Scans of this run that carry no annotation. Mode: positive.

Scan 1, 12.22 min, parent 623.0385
-----
{623.033, 100}
{540.005, 87}
{477.991, 38}
{393.975, 24}
{455.990, 22}
{558.019, 17}
{475.995, 15}
{158.964, 14}
{541.011, 12}
{216.924, 10}
-----

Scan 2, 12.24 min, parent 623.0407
-----
{540.007, 100}
{623.032, 98}
{477.988, 40}
{558.018, 34}
{393.971, 19}
{475.996, 17}
{541.007, 13}
{455.992, 12}
{216.921, 10}
{351.963, 10}
-----

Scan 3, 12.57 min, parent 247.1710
-----
{124.088, 100}
{148.088, 18}
{107.062, 16}
{83.061, 11}
{125.091, 9}
{66.036, 6}
{165.115, 5}
-----

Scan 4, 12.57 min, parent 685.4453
-----
{216.924, 100}
{226.952, 38}
{158.965, 28}
{683.637, 24}
{82.944, 21}
{206.893, 19}
{90.977, 17}
{683.595, 16}
{315.186, 16}
-----

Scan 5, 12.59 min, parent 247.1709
-----
{124.088, 100}
{148.088, 13}
{107.061, 12}
{83.062, 7}
{125.090, 5}
-----

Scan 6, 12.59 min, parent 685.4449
-----
{226.951, 100}
{158.967, 32}
{216.922, 28}
{90.978, 24}
{200.952, 20}
{107.970, 19}
{503.044, 18}
{221.115, 16}
{132.988, 15}
-----

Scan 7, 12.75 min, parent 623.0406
-----
{623.032, 100}
{540.007, 77}
{558.017, 31}
{477.991, 23}
{475.997, 16}
{226.953, 15}
{158.965, 14}
{216.924, 11}
{331.953, 9}
{351.963, 8}
-----

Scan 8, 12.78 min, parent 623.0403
-----
{623.031, 100}
{540.007, 88}
{558.018, 24}
{477.989, 24}
{90.977, 14}
{455.990, 14}
{216.924, 13}
{393.971, 12}
{226.952, 12}
{475.992, 12}
-----

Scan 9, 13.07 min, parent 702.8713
-----
{226.954, 100}
{158.964, 25}
{362.929, 23}
{216.924, 19}
{90.978, 12}
{80.948, 10}
{200.957, 8}
{430.917, 6}
{294.940, 5}
{227.951, 5}
-----

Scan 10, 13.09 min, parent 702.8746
-----
{226.952, 100}
{362.925, 20}
{158.966, 13}
{430.917, 11}
{216.924, 11}
{200.954, 10}
{218.921, 6}
{294.939, 5}
{90.975, 5}
-----

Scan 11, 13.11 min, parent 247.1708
-----
{124.088, 100}
{148.088, 15}
{107.061, 10}
{83.061, 7}
{125.091, 6}
{66.035, 4}
-----

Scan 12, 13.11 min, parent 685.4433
-----
{685.438, 100}
{216.923, 30}
{226.953, 20}
{158.966, 11}
{218.921, 9}
{410.848, 4}
{200.956, 4}
{342.867, 4}
{420.881, 3}
{352.901, 3}
-----

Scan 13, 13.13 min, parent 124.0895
-----
{106.067, 100}
{107.072, 44}
{121.089, 43}
{79.055, 42}
{120.083, 40}
{122.098, 30}
{92.052, 13}
{80.052, 13}
{77.039, 11}
{94.065, 8}
-----

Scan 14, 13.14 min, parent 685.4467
-----
{216.924, 100}
{226.952, 89}
{200.954, 42}
{158.963, 35}
{80.952, 16}
{362.924, 16}
{218.920, 13}
{280.898, 11}
{232.906, 11}
{344.869, 10}
-----

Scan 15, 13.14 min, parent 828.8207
-----
{226.953, 100}
{362.924, 36}
{420.887, 36}
{352.900, 31}
{430.920, 29}
{158.966, 28}
{216.927, 21}
{556.864, 20}
{422.885, 17}
{488.877, 14}
-----

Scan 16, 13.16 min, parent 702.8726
-----
{226.953, 100}
{362.927, 22}
{158.966, 17}
{294.939, 8}
{90.979, 7}
{430.917, 6}
-----

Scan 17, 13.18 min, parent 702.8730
-----
{226.953, 100}
{362.927, 19}
{158.965, 11}
{430.915, 8}
{227.955, 6}
{90.977, 5}
-----

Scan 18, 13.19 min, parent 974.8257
-----
{430.915, 100}
{226.953, 75}
{566.890, 48}
{498.902, 46}
{362.926, 40}
{634.877, 31}
{702.857, 20}
{90.978, 16}
{158.963, 11}
{838.839, 9}
-----

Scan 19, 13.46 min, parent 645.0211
-----
{248.908, 100}
{232.929, 85}
{268.955, 77}
{246.867, 50}
{249.905, 48}
{549.019, 44}
{214.918, 43}
{310.885, 43}
-----

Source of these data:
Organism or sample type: Homo sapiens
Instrument: maXis
Preparation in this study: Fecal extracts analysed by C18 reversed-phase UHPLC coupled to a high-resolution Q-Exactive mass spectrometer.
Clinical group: Crohn's disease
Material: feces
Title: IBD Severity Part 2 Human Samples
